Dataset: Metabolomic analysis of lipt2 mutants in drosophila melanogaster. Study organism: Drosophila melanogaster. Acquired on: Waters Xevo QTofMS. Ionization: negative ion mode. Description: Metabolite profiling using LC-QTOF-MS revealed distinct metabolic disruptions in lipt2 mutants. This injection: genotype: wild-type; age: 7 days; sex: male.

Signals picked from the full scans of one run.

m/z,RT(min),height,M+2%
183.110,14.17,2.0e0,-
112.896,14.18,5.1e0,-
130.097,14.18,3.0e0,-
173.119,14.19,1.7e1,-
136.887,14.19,1.6e1,-
195.807,14.19,8.2e0,-
192.098,14.19,3.0e0,-
128.037,14.21,6.4e0,-
174.866,14.21,3.0e0,-
142.100,14.22,6.1e0,-
162.981,14.23,1.1e1,-
99.046,14.23,8.1e0,-
168.989,14.24,3.3e1,-
132.945,14.24,2.1e1,-
137.032,14.24,1.3e1,-
397.303,14.24,1.1e1,-
153.058,14.24,1.0e1,-
144.977,14.24,9.1e0,-
209.009,14.24,5.1e0,-
131.945,14.25,1.2e1,-
204.098,14.25,7.9e0,-
119.034,14.26,3.2e1,-
87.009,14.26,9.1e0,-
198.147,14.28,3.1e1,-
165.016,14.28,8.1e0,-
120.928,14.28,4.1e0,-
155.067,14.29,1.4e1,-
124.999,14.29,3.0e0,-
212.072,14.30,3.1e1,-
287.034,14.30,5.2e0,-
96.970,14.31,3.8e1,-
158.989,14.31,2.2e1,-
335.211,14.31,1.2e1,-
230.142,14.31,1.0e1,-
115.003,14.31,9.5e0,-
84.007,14.31,4.1e0,-
182.988,14.32,3.3e1,-
164.015,14.32,1.1e1,-
293.137,14.35,1.1e1,-
131.947,14.37,1.1e1,-
119.035,14.38,3.0e1,-
136.890,14.38,1.9e1,-
118.993,14.38,5.1e0,-
268.153,14.40,3.9e1,-
128.036,14.40,1.1e1,-
115.003,14.40,1.0e1,-
180.856,14.40,6.5e0,-
387.241,14.42,1.8e1,-
349.154,14.42,1.6e1,-
101.934,14.42,1.2e1,-
92.932,14.42,8.1e0,-
557.265,14.43,2.2e1,-
132.865,14.43,9.1e0,-
98.946,14.44,1.7e1,-
61.991,14.44,1.6e1,-
132.941,14.44,1.2e1,-
347.242,14.44,6.6e0,-
214.135,14.45,9.8e0,-
581.303,14.45,7.1e0,-
202.093,14.46,3.6e1,-
268.979,14.46,3.5e1,-
99.043,14.46,6.1e0,-
437.060,14.47,3.8e1,-
241.151,14.47,2.5e1,-
191.022,14.47,1.1e1,-
238.070,14.47,1.1e1,-
193.087,14.47,9.1e0,-
127.072,14.47,8.1e0,-
165.029,14.47,7.0e0,-
211.132,14.47,6.6e0,-
117.016,14.47,4.1e0,-
74.943,14.49,1.6e1,-
133.011,14.49,1.6e1,-
158.993,14.49,1.1e1,-
215.030,14.49,1.0e1,-
228.155,14.51,2.5e1,-
97.965,14.51,6.7e0,-
156.102,14.52,2.9e1,-
87.044,14.52,1.3e1,-
129.016,14.52,1.2e1,-
121.032,14.52,5.6e0,-
328.213,14.53,1.6e1,-
87.006,14.53,1.2e1,-
96.968,14.53,1.0e1,-
125.050,14.53,6.1e0,-
313.211,14.54,2.4e1,-
337.204,14.54,1.6e1,-
131.947,14.54,1.3e1,-
117.020,14.54,6.4e0,-
425.219,14.56,1.6e1,-
137.035,14.56,1.2e1,-
162.977,14.56,9.9e0,-
342.193,14.57,2.7e1,-
389.253,14.57,2.2e1,-
413.066,14.57,2.1e1,-
191.014,14.57,8.5e0,-
511.093,14.57,8.5e0,-
87.010,14.58,8.1e0,-
157.997,14.58,6.1e0,-
102.960,14.59,6.1e0,-
110.893,14.59,5.1e0,-
285.207,14.60,1.2e1,-
447.082,14.60,1.2e1,-
258.172,14.61,2.3e1,-
110.899,14.61,8.1e0,-
271.202,14.64,3.0e1,-
60.021,14.64,5.1e0,-
164.019,14.65,1.3e1,-
500.397,14.65,5.5e0,-
99.046,14.66,6.1e0,-
241.144,14.67,4.0e1,-
132.947,14.67,1.2e1,-
115.002,14.67,1.0e1,-
191.027,14.67,7.1e0,-
441.117,14.67,6.9e0,-
263.132,14.68,1.4e1,-
368.977,14.70,3.9e1,-
202.096,14.70,2.7e1,-
525.106,14.70,2.2e1,-
128.954,14.70,2.0e1,-
137.032,14.70,1.1e1,-
237.198,14.71,2.0e1,-
155.106,14.71,2.0e1,-
143.028,14.71,1.0e1,-
467.247,14.71,8.6e0,-
491.359,14.71,7.1e0,-
202.093,14.72,2.9e1,-
182.989,14.72,2.7e1,-
97.965,14.72,1.0e1,-
94.926,14.72,9.1e0,-
431.264,14.73,3.6e1,-
629.088,14.73,2.3e1,-
92.927,14.73,1.4e1,-
102.930,14.74,1.1e1,-
169.122,14.75,2.7e1,-
142.020,14.75,1.1e1,-
491.349,14.77,1.7e1,-
373.253,14.78,1.8e1,-
182.988,14.79,3.6e1,-
407.219,14.79,2.9e1,-
230.176,14.80,3.4e1,-
405.299,14.80,2.4e1,-
229.176,14.80,1.9e1,-
543.110,14.80,1.5e1,-
340.210,14.80,1.5e1,-
73.031,14.80,1.4e1,-
202.096,14.81,2.6e1,-
244.192,14.81,2.5e1,-
377.088,14.81,1.2e1,-
92.929,14.81,1.1e1,-
199.169,14.81,7.1e0,-
422.280,14.82,2.0e1,-
543.094,14.82,1.6e1,-
492.359,14.82,1.3e1,-
156.104,14.82,5.1e0,-
475.219,14.84,2.4e1,-
137.891,14.84,1.4e1,-
91.005,14.84,1.1e1,-
349.203,14.85,3.4e1,-
673.388,14.85,1.1e1,-
108.902,14.85,1.0e1,-
759.499,14.85,9.1e0,-
152.876,14.85,8.1e0,-
197.805,14.86,1.0e1,-
655.392,14.86,7.1e0,-
481.323,14.87,3.5e1,-
309.206,14.87,2.5e1,-
296.065,14.87,1.1e1,-
94.927,14.87,1.1e1,-
314.079,14.89,1.6e1,-
128.951,14.92,3.3e1,-
74.940,14.92,1.4e1,-
132.945,14.93,2.5e1,-
279.162,14.94,2.3e1,-
369.141,14.94,1.1e1,-
154.867,14.94,1.1e1,-
179.056,14.94,8.1e0,-
370.255,14.95,1.7e1,-
116.928,14.95,9.0e0,-
231.867,14.95,6.1e0,-
129.016,14.95,5.1e0,-
222.084,14.96,3.1e1,-
328.222,14.96,2.7e1,-
162.984,14.96,2.2e1,-
137.034,14.96,1.8e1,-
460.324,14.96,1.8e1,-
74.945,14.96,1.6e1,-
484.345,14.96,1.3e1,-
377.078,14.96,8.4e0,-
135.897,14.98,3.4e1,-
243.199,14.98,2.5e1,-
186.159,14.98,1.6e1,-
118.993,14.98,1.3e1,-
143.109,14.98,1.1e1,-
701.441,14.98,1.0e1,-
759.498,14.99,4.0e1,-
133.015,14.99,1.2e1,-
155.862,15.00,1.8e1,-
200.859,15.01,3.9e1,-
667.058,15.01,1.2e1,-
519.353,15.02,2.0e1,-
902.574,15.03,1.9e1,-
496.291,15.05,3.9e1,-
399.213,15.05,3.8e1,-
87.009,15.05,1.3e1,-
405.136,15.06,3.0e1,-
211.171,15.06,2.1e1,-
677.397,15.06,1.9e1,-
701.429,15.06,1.8e1,-
901.584,15.06,1.6e1,-
259.130,15.06,1.4e1,-
204.097,15.06,1.4e1,-
84.010,15.06,1.3e1,-
368.250,15.07,3.9e1,-
349.201,15.07,3.8e1,-
309.183,15.07,3.8e1,-
497.297,15.07,3.6e1,-
115.008,15.07,1.5e1,-
825.393,15.07,8.8e0,-
535.378,15.08,3.7e1,-
288.944,15.08,3.4e1,-
440.109,15.08,3.2e1,-
796.597,15.08,2.3e1,-
903.568,15.08,1.8e1,-
265.155,15.09,3.9e1,-
770.367,15.09,2.8e1,-
752.371,15.09,1.2e1,-
145.051,15.10,2.6e1,-
296.078,15.10,1.7e1,-
431.246,15.10,1.5e1,-
831.430,15.10,1.1e1,-
378.274,15.12,3.3e1,-
162.983,15.12,2.0e1,-
703.398,15.12,1.5e1,-
112.988,15.13,3.0e1,-
119.035,15.13,2.5e1,-
681.509,15.13,1.9e1,-
97.963,15.13,1.8e1,-
118.993,15.13,1.2e1,-
635.345,15.14,1.6e1,-
698.441,15.14,1.2e1,-
331.265,15.15,1.5e1,-
168.987,15.16,3.8e1,-
411.322,15.16,3.0e1,-
530.286,15.16,2.3e1,-
443.314,15.16,1.3e1,-
182.990,15.16,1.1e1,-
203.095,15.16,1.0e1,-
124.992,15.19,1.6e1,-
902.590,15.20,3.2e1,-
759.510,15.20,2.3e1,-
381.378,15.20,2.0e1,-
264.162,15.20,1.6e1,-
892.595,15.20,1.3e1,-
383.184,15.20,1.1e1,-
697.458,15.21,3.5e1,-
573.493,15.21,3.0e1,-
641.381,15.21,2.2e1,-
421.231,15.22,2.6e1,-
219.172,15.22,2.2e1,-
729.309,15.22,2.0e1,-
232.868,15.22,9.7e0,-
755.544,15.23,2.6e1,-
215.025,15.23,2.1e1,-
823.422,15.23,2.0e1,-
702.409,15.24,2.7e1,-
234.007,15.24,2.1e1,-
257.245,15.24,2.0e1,-
823.399,15.24,1.8e1,-
162.914,15.24,1.3e1,-
74.943,15.24,1.0e1,-
728.313,15.26,3.6e1,-
370.240,15.26,3.0e1,-
233.999,15.26,2.2e1,-
592.281,15.26,1.9e1,-
236.094,15.26,1.5e1,-
449.290,15.26,1.4e1,-
591.278,15.27,2.5e1,-
659.380,15.27,2.5e1,-
771.375,15.27,2.4e1,-
498.294,15.27,1.9e1,-
823.625,15.27,1.7e1,-
705.386,15.27,1.5e1,-
730.372,15.27,1.2e1,-
737.441,15.28,2.4e1,-
756.561,15.28,1.3e1,-
137.892,15.29,2.8e1,-
265.149,15.29,2.4e1,-
753.378,15.29,2.3e1,-
115.003,15.29,2.0e1,-
867.446,15.29,1.8e1,-
866.466,15.29,1.4e1,-
798.584,15.30,3.7e1,-
485.340,15.30,2.8e1,-
461.337,15.30,2.6e1,-
127.002,15.30,2.0e1,-
190.013,15.30,1.7e1,-
771.361,15.31,3.4e1,-
733.366,15.31,2.6e1,-
201.857,15.31,1.9e1,-
925.442,15.31,8.6e0,-
658.372,15.33,3.9e1,-
697.440,15.33,3.1e1,-
522.328,15.33,2.9e1,-
137.034,15.33,2.7e1,-
605.444,15.33,1.5e1,-
421.304,15.34,1.9e1,-
776.579,15.35,2.9e1,-
154.868,15.35,1.5e1,-
892.562,15.35,1.4e1,-
358.253,15.36,3.7e1,-
323.226,15.36,3.3e1,-
753.369,15.36,3.1e1,-
733.344,15.36,2.5e1,-
659.370,15.36,2.5e1,-
74.940,15.36,1.6e1,-
212.976,15.37,3.7e1,-
727.320,15.37,3.7e1,-
703.398,15.37,3.6e1,-
702.426,15.37,3.2e1,-
215.027,15.37,2.7e1,-
201.097,15.37,1.2e1,-
132.895,15.38,3.3e1,-
115.921,15.38,2.0e1,-
97.966,15.38,1.9e1,-
681.521,15.40,3.8e1,-
755.558,15.40,3.4e1,-
394.266,15.40,3.0e1,-
133.014,15.40,2.5e1,-
110.976,15.40,2.4e1,-
734.360,15.40,2.3e1,-
377.089,15.40,2.2e1,-
865.463,15.40,2.0e1,-
131.149,15.40,1.5e1,-
162.913,15.40,1.1e1,-
755.356,15.40,9.9e0,-
234.003,15.41,2.7e1,-
747.443,15.41,1.8e1,-
628.548,15.43,3.8e1,-
585.495,15.43,3.1e1,-
891.563,15.43,3.1e1,-
164.023,15.43,1.8e1,-
198.860,15.43,1.0e1,-
982.748,15.44,3.5e1,-
406.305,15.44,3.2e1,-
919.670,15.44,2.9e1,-
902.575,15.44,1.4e1,-
96.966,15.44,1.0e1,-
112.986,15.45,2.9e1,-
601.532,15.45,2.8e1,-
445.352,15.45,2.8e1,-
745.456,15.47,3.2e1,-
331.263,15.47,2.5e1,-
201.861,15.47,1.6e1,-
92.929,15.47,9.8e0,-
619.462,15.48,2.7e1,-
588.498,15.48,2.6e1,-
126.999,15.48,2.3e1,-
577.410,15.49,3.5e1,-
277.215,15.49,2.6e1,-
806.615,15.49,2.0e1,-
345.284,15.50,1.6e1,-
523.346,15.50,1.6e1,-
777.614,15.50,1.4e1,-
198.868,15.50,1.1e1,-
339.220,15.51,3.4e1,-
659.500,15.51,3.4e1,-
705.561,15.51,3.1e1,-
521.355,15.51,2.3e1,-
97.965,15.51,2.1e1,-
331.268,15.51,2.1e1,-
591.266,15.51,1.9e1,-
901.575,15.51,1.7e1,-
945.595,15.51,1.6e1,-
92.934,15.51,1.1e1,-
579.396,15.52,1.5e1,-
377.092,15.52,1.1e1,-
751.360,15.54,3.3e1,-
90.028,15.54,2.3e1,-
119.035,15.54,2.2e1,-
581.425,15.54,2.2e1,-
591.279,15.54,1.8e1,-
985.754,15.54,1.7e1,-
99.963,15.54,9.1e0,-
219.047,15.55,3.7e1,-
900.580,15.55,2.7e1,-
164.024,15.55,2.5e1,-
296.072,15.55,2.1e1,-
394.265,15.55,2.0e1,-
132.867,15.55,1.4e1,-
682.522,15.55,1.3e1,-
201.104,15.55,1.1e1,-
190.019,15.55,7.1e0,-
368.244,15.56,4.0e1,-
677.387,15.56,3.8e1,-
219.043,15.56,3.3e1,-
591.509,15.56,3.0e1,-
227.114,15.56,2.3e1,-
563.494,15.56,2.2e1,-
553.373,15.56,1.8e1,-
